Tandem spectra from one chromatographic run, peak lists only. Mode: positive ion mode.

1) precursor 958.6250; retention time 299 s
[958.6296, 100] | [955.5938, 2] | [953.3058, 2] | [953.2833, 3] | [952.9497, 17]
[952.6125, 2] | [947.6255, 2] | [947.2814, 6] | [946.9408, 1] | [898.6038, 1]
[898.4633, 2] | [565.3658, 1] | [564.4478, 1] | [507.2602, 1] | [459.2571, 1]
[388.2525, 2] | [375.2069, 1] | [327.2046, 1] | [311.2902, 2] | [310.2802, 8]
[309.2773, 30] | [265.2564, 2] | [259.1642, 2] | [239.1498, 1] | [177.1117, 2]
[133.0859, 3] | [89.0622, 1]

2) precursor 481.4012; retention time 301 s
[481.4010, 24] | [464.3777, 19] | [446.3685, 100] | [428.3572, 5] | [308.3044, 5]
[290.2921, 5] | [139.0743, 5] | [89.1166, 4] | [88.1133, 7]

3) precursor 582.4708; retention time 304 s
[582.4633, 100] | [565.5165, 2] | [565.4863, 2] | [564.4212, 4] | [564.3893, 3]
[547.5007, 12] | [538.4480, 6] | [529.5002, 2] | [524.3616, 3] | [413.2519, 1]
[192.1287, 4] | [88.1138, 36]

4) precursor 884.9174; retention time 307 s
[884.9210, 100] | [882.2001, 2] | [882.0944, 7] | [881.7517, 1] | [879.5803, 11]
[879.2449, 24] | [873.5745, 5] | [826.5679, 1] | [824.5816, 3] | [823.0349, 2]
[639.4741, 1] | [600.3079, 2] | [599.4965, 3] | [463.2437, 2] | [388.2412, 2]
[353.3138, 1] | [327.1975, 2] | [310.2823, 9] | [309.2758, 43] | [283.1730, 1]
[283.0181, 1] | [265.2574, 2] | [243.1193, 1] | [239.1519, 4] | [177.1089, 3]
[133.0856, 5]

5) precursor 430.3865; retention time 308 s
[413.3524, 8] | [329.0253, 3] | [206.1242, 5] | [205.1179, 6] | [179.1078, 6]
[166.0939, 53] | [165.0901, 100] | [102.1292, 6] | [88.1142, 13]

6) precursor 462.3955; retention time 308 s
[462.3897, 100] | [445.3833, 4] | [445.3614, 27] | [445.3014, 1] | [445.1234, 6]
[445.1072, 1] | [444.3790, 41] | [429.0828, 8] | [427.3549, 30] | [417.3637, 4]
[403.3557, 5] | [341.0335, 21] | [307.3067, 6] | [264.1967, 3] | [217.1299, 4]
[203.1082, 9] | [201.1266, 2] | [191.1068, 4] | [189.1245, 3] | [185.1533, 4]
[185.1313, 3] | [177.0932, 3] | [167.0703, 9] | [167.0649, 3] | [166.0856, 3]
[165.0927, 4] | [138.1045, 3] | [111.1230, 3] | [100.1086, 5] | [88.1126, 2]

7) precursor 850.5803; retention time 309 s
[850.5823, 100] | [847.8851, 1] | [844.8985, 1] | [832.5761, 37] | [310.2821, 2]
[309.2804, 6] | [185.0784, 1] | [184.0723, 11]

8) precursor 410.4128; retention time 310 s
[393.3626, 8] | [393.3227, 13] | [393.2882, 100] | [350.0569, 8] | [309.1233, 9]
[281.1606, 18] | [280.1563, 22] | [262.1466, 4] | [181.0589, 4] | [169.0402, 3]
[168.0373, 18] | [151.0266, 36] | [150.0259, 73] | [149.0218, 75] | [132.1370, 6]
[114.1363, 4] | [102.1286, 5] | [88.1092, 15] | [84.0848, 4] | [59.0620, 32]

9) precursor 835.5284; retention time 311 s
[835.5322, 70] | [817.5671, 13] | [776.4255, 4] | [775.4731, 33] | [650.5190, 40]
[575.4997, 100] | [309.2782, 17] | [184.0723, 34] | [165.0918, 4]

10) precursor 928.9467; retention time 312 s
[928.9448, 100] | [923.6195, 11] | [923.3337, 8] | [923.2828, 8] | [917.9276, 2]
[898.9821, 6] | [876.1812, 2] | [869.0287, 6] | [728.1191, 3] | [654.1425, 5]
[651.5298, 1] | [448.1087, 1] | [437.1959, 1] | [419.2235, 4] | [375.2010, 4]
[356.0771, 7] | [342.0176, 1] | [327.2039, 3] | [310.2852, 3] | [309.2786, 16]
[283.2632, 3] | [177.1076, 1] | [133.0840, 5] | [89.0618, 3]

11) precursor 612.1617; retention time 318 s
[612.1594, 99] | [595.1346, 24] | [373.0744, 6] | [371.0994, 8] | [355.0679, 95]
[299.0609, 7] | [297.0821, 60] | [281.0503, 100] | [266.9975, 6] | [265.0174, 4]
[223.0608, 26] | [207.0299, 15]

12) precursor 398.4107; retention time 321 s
[398.4050, 91] | [381.3578, 19] | [381.3347, 4] | [381.2779, 4] | [380.3285, 4]
[363.2299, 4] | [356.1844, 4] | [353.3592, 18] | [340.3547, 22] | [338.3466, 3]
[311.1727, 8] | [127.0860, 3] | [102.1249, 9] | [88.1130, 19] | [59.0629, 100]

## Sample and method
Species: Rattus norvegicus
Study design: Plasma metabolomics of rats selected for high or low response to training (HRT, LRT) or high or low intrinsic running capacity (HCR, LCR). Aged rats were trained or left untrained, and young, mature and old animals were compared.
Material: plasma
Method: RP LC-QTOF
Dataset: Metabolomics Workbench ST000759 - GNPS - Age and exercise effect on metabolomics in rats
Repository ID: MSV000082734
